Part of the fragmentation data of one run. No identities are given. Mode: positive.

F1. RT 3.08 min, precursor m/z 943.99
150.97 <26>
209.52 <29>
420.95 <39>
507.50 <29>
605.64 <25>
704.26 <38>
772.12 <44>
901.99 <24>
941.00 <26>
943.99 <100>

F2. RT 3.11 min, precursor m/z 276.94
82.11 <47>
134.95 <44>
152.45 <50>
173.19 <47>
174.71 <44>
194.93 <45>
198.95 <77>
198.97 <46>
216.93 <93>
234.95 <100>

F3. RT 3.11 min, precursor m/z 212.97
115.97 <31>
122.98 <30>
124.98 <39>
133.98 <100>
134.48 <49>
143.98 <30>
155.97 <31>
163.96 <28>
172.97 <33>
184.98 <33>

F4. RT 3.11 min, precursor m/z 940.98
339.49 <88>
424.47 <60>
498.50 <81>
498.54 <55>
503.85 <55>
507.49 <59>
587.24 <74>
711.06 <58>
715.70 <100>
730.70 <60>

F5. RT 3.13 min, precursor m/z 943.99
265.44 <27>
377.48 <24>
395.50 <30>
461.79 <29>
483.00 <23>
498.52 <22>
785.19 <27>
818.63 <23>
902.00 <29>
943.99 <100>

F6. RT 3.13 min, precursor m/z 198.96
59.82 <41>
120.95 <70>
122.95 <62>
138.96 <100>
140.96 <86>
158.97 <40>
160.97 <36>
163.98 <38>
174.98 <57>
176.98 <81>

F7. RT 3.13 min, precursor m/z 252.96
125.99 <14>
163.10 <15>
198.93 <29>
203.95 <14>
216.94 <37>
218.93 <14>
234.95 <100>
235.95 <18>
236.94 <20>
252.96 <30>

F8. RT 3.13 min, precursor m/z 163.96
98.46 <49>
106.96 <47>
115.97 <44>
119.91 <55>
120.94 <50>
124.97 <100>
125.47 <47>
133.98 <49>
142.99 <41>
143.98 <52>

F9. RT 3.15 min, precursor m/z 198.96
71.46 <40>
120.95 <65>
122.95 <73>
138.96 <69>
156.96 <93>
156.98 <48>
158.97 <42>
160.95 <43>
174.98 <67>
176.98 <100>

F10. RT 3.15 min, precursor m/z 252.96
86.10 <15>
174.99 <20>
198.93 <53>
203.92 <15>
216.94 <29>
226.94 <15>
234.95 <100>
234.99 <25>
235.95 <22>
252.95 <28>

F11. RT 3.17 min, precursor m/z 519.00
168.98 <69>
263.47 <100>
283.46 <68>
312.46 <84>
339.48 <67>
348.48 <77>
359.75 <72>
384.94 <65>
386.47 <99>
433.95 <79>

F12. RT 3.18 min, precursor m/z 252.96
59.97 <25>
165.93 <23>
198.93 <95>
205.19 <20>
216.94 <75>
217.94 <20>
222.93 <25>
234.95 <100>
239.94 <23>
252.96 <26>

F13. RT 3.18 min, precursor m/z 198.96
103.85 <34>
120.95 <46>
138.95 <40>
140.96 <39>
156.96 <49>
158.97 <43>
174.86 <31>
174.97 <100>
176.98 <51>
184.97 <30>

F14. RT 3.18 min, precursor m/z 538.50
158.85 <56>
313.78 <73>
330.47 <87>
339.49 <84>
339.93 <86>
385.47 <63>
386.48 <100>
392.65 <63>
395.48 <93>
443.84 <57>

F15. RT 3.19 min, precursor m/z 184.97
88.95 <29>
106.97 <26>
115.97 <55>
120.96 <28>
124.98 <32>
133.98 <100>
135.48 <26>
142.98 <67>
143.95 <28>
145.95 <27>

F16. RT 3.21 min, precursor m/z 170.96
54.89 <24>
115.97 <33>
116.93 <31>
131.97 <29>
133.44 <41>
133.98 <24>
134.49 <24>
134.94 <56>
142.99 <31>
152.95 <100>

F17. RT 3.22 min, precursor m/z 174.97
97.96 <22>
120.95 <17>
124.97 <23>
136.94 <17>
138.95 <30>
142.98 <24>
143.98 <21>
156.96 <45>
158.97 <18>
174.97 <100>

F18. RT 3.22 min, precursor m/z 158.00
94.14 <39>
106.97 <35>
115.97 <59>
124.98 <39>
133.98 <100>
134.95 <44>
134.98 <43>
141.73 <40>
142.98 <83>
152.95 <38>

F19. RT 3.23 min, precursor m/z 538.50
247.93 <58>
312.47 <52>
312.95 <60>
329.47 <54>
330.48 <52>
330.56 <51>
339.47 <51>
348.48 <100>
395.47 <99>
451.49 <53>

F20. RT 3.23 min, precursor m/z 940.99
339.49 <97>
339.98 <67>
370.46 <72>
395.48 <61>
442.48 <100>
451.49 <74>
480.95 <69>
485.02 <61>
498.99 <79>
677.01 <85>

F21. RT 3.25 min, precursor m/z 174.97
62.07 <32>
122.95 <47>
134.94 <42>
137.97 <36>
138.96 <75>
140.96 <62>
156.96 <80>
156.98 <33>
158.97 <52>
174.97 <100>

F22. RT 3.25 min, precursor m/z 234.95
96.93 <41>
104.72 <40>
170.97 <38>
194.94 <41>
198.91 <38>
198.93 <61>
199.93 <42>
216.94 <42>
219.93 <38>
234.95 <100>

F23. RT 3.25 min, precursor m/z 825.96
89.13 <23>
233.90 <18>
276.30 <20>
280.93 <19>
355.90 <16>
561.93 <25>
715.62 <20>
734.17 <18>
790.14 <20>
825.97 <100>

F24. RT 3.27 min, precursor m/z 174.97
107.46 <24>
107.98 <24>
122.95 <40>
138.95 <28>
139.94 <25>
152.95 <21>
155.73 <26>
156.96 <67>
172.48 <22>
174.97 <100>

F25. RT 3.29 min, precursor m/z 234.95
146.92 <29>
180.92 <41>
182.93 <31>
186.94 <43>
194.91 <29>
198.92 <42>
203.94 <31>
216.94 <65>
234.95 <100>
235.00 <31>

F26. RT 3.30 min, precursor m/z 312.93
116.48 <51>
133.10 <50>
246.36 <49>
258.89 <84>
260.89 <53>
269.92 <52>
276.92 <100>
278.91 <70>
294.92 <64>
295.91 <76>

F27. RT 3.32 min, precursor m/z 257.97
53.66 <30>
124.45 <33>
140.91 <30>
158.95 <27>
163.05 <32>
168.41 <34>
213.92 <30>
218.94 <29>
234.94 <100>
237.95 <34>

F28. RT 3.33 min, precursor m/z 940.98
312.49 <84>
424.46 <96>
427.47 <75>
442.48 <100>
480.48 <95>
498.51 <79>
498.62 <73>
574.66 <68>
677.73 <71>
848.81 <70>

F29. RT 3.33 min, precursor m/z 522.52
111.29 <62>
166.25 <56>
175.99 <69>
264.46 <72>
292.92 <59>
312.46 <59>
321.93 <100>
339.96 <68>
343.86 <61>
454.95 <68>

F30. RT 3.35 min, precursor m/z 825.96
93.38 <52>
140.10 <52>
156.77 <67>
254.97 <58>
263.90 <70>
357.91 <57>
360.89 <55>
469.91 <50>
562.92 <48>
825.97 <100>

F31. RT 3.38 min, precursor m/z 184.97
55.06 <20>
98.46 <22>
106.96 <25>
116.98 <20>
120.95 <32>
124.97 <66>
133.98 <100>
134.48 <20>
163.97 <20>
174.98 <28>

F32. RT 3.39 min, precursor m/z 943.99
339.47 <49>
365.13 <40>
387.00 <45>
453.48 <54>
507.50 <47>
706.80 <41>
790.01 <41>
943.91 <43>
944.01 <82>
944.02 <100>

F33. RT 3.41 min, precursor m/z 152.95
90.39 <5>
106.06 <25>
110.98 <40>
116.48 <43>
116.93 <36>
134.94 <100>
152.95 <32>

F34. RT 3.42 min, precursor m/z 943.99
339.48 <21>
395.98 <30>
442.49 <27>
451.48 <22>
507.49 <26>
677.84 <21>
745.17 <25>
901.97 <25>
922.00 <19>
943.98 <100>

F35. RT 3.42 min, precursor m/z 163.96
88.96 <43>
97.96 <45>
106.96 <90>
116.47 <44>
116.94 <68>
124.98 <80>
132.52 <54>
133.98 <100>
143.00 <47>
145.94 <44>

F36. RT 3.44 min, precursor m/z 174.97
90.95 <29>
115.95 <30>
125.98 <38>
133.98 <33>
138.95 <100>
140.96 <29>
156.96 <44>
157.96 <36>
164.96 <29>
174.97 <83>

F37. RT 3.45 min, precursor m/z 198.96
120.94 <41>
120.95 <30>
120.96 <31>
122.95 <48>
134.94 <51>
138.95 <100>
156.96 <78>
156.98 <44>
174.98 <91>
176.98 <73>

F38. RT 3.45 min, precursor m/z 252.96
133.74 <23>
155.72 <21>
165.91 <21>
198.93 <99>
209.43 <25>
210.23 <21>
216.94 <79>
234.95 <100>
236.94 <48>
252.97 <21>

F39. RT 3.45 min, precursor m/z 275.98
158.18 <36>
195.91 <29>
196.17 <37>
208.92 <28>
209.94 <33>
212.92 <28>
213.92 <31>
216.95 <31>
233.41 <33>
234.95 <100>

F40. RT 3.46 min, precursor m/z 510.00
259.97 <55>
312.89 <53>
339.29 <54>
363.85 <55>
372.32 <50>
383.80 <53>
387.79 <56>
396.83 <100>
398.85 <49>
414.88 <50>

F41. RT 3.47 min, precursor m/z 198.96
120.97 <29>
122.95 <28>
138.95 <31>
140.96 <79>
148.97 <28>
156.96 <100>
158.97 <53>
173.95 <33>
174.98 <67>
176.98 <49>

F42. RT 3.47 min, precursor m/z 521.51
135.45 <95>
175.98 <74>
226.47 <90>
230.90 <79>
236.96 <75>
290.43 <71>
326.63 <99>
339.48 <90>
348.50 <82>
395.47 <100>

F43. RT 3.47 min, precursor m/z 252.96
113.98 <32>
145.98 <29>
180.92 <30>
198.92 <43>
216.94 <60>
217.93 <41>
234.95 <100>
235.95 <52>
236.94 <35>
252.96 <38>

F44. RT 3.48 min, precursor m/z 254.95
116.94 <25>
156.98 <25>
172.24 <27>
173.93 <28>
180.92 <26>
198.93 <57>
234.95 <100>
235.95 <28>
236.95 <36>
252.95 <61>

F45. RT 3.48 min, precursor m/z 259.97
121.33 <46>
133.98 <53>
201.02 <42>
214.95 <49>
216.94 <100>
218.94 <43>
234.95 <71>
236.94 <71>
237.95 <47>
252.97 <44>

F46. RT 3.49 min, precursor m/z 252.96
94.70 <26>
195.40 <28>
195.94 <27>
198.93 <83>
200.92 <38>
212.91 <28>
216.94 <36>
221.03 <28>
234.95 <100>
252.96 <26>

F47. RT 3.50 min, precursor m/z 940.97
312.47 <59>
360.57 <66>
442.49 <66>
451.48 <76>
480.34 <73>
480.51 <79>
498.53 <66>
764.61 <87>
789.98 <100>
903.00 <79>

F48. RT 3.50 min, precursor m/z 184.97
88.95 <39>
90.58 <41>
115.97 <68>
116.47 <73>
116.97 <41>
133.98 <61>
142.98 <42>
143.49 <66>
164.46 <47>
174.97 <100>

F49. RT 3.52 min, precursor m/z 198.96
54.04 <30>
116.93 <31>
122.13 <32>
122.95 <51>
138.96 <56>
155.92 <31>
156.97 <59>
158.97 <44>
174.98 <100>
176.98 <69>

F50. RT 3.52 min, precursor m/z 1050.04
64.38 <29>
129.05 <100>
130.05 <29>
465.97 <33>
589.11 <46>
736.64 <27>
803.15 <33>
871.09 <28>
944.03 <31>
1006.93 <41>

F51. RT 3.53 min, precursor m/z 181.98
47.53 <49>
84.02 <44>
88.95 <41>
97.95 <43>
115.96 <38>
133.99 <50>
134.94 <37>
142.99 <100>
143.00 <44>
163.96 <38>

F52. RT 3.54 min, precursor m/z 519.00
175.99 <100>
238.96 <46>
320.49 <42>
321.93 <41>
339.94 <53>
350.89 <39>
386.48 <44>
413.93 <37>
453.96 <44>
505.70 <50>

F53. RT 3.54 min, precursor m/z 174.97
59.40 <37>
93.99 <36>
116.93 <34>
123.87 <35>
133.98 <58>
138.95 <49>
142.99 <33>
156.97 <77>
163.96 <32>
174.97 <100>

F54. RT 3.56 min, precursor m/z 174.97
70.15 <29>
106.86 <25>
106.97 <31>
112.63 <30>
120.95 <60>
122.95 <50>
133.98 <25>
138.96 <79>
156.96 <46>
174.98 <100>

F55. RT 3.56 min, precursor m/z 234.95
168.42 <54>
170.97 <62>
183.93 <54>
186.93 <58>
187.41 <58>
191.94 <62>
198.93 <81>
200.94 <55>
212.96 <54>
234.95 <100>

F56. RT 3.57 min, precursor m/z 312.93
214.44 <27>
214.91 <26>
224.91 <25>
230.95 <32>
269.92 <37>
276.91 <100>
294.92 <44>
294.93 <26>
312.74 <29>
312.95 <28>

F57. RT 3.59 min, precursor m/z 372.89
45.01 <61>
122.02 <53>
163.94 <49>
170.99 <46>
221.80 <54>
261.12 <45>
271.89 <54>
311.89 <51>
336.87 <85>
354.88 <100>

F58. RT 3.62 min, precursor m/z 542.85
129.00 <50>
172.08 <52>
255.45 <54>
291.48 <57>
336.40 <58>
339.48 <100>
339.52 <57>
348.48 <84>
383.98 <55>
397.47 <52>

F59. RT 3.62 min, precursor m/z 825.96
252.94 <29>
261.92 <29>
470.77 <30>
581.95 <28>
582.98 <33>
666.72 <29>
667.68 <30>
713.93 <30>
822.11 <29>
825.96 <100>

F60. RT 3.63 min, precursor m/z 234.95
97.99 <28>
117.43 <28>
126.52 <36>
174.99 <29>
181.92 <30>
183.91 <32>
198.93 <28>
200.93 <30>
216.94 <40>
234.96 <100>

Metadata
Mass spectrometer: maXis
Run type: blank
Dataset: ICBG Stuffs Upload
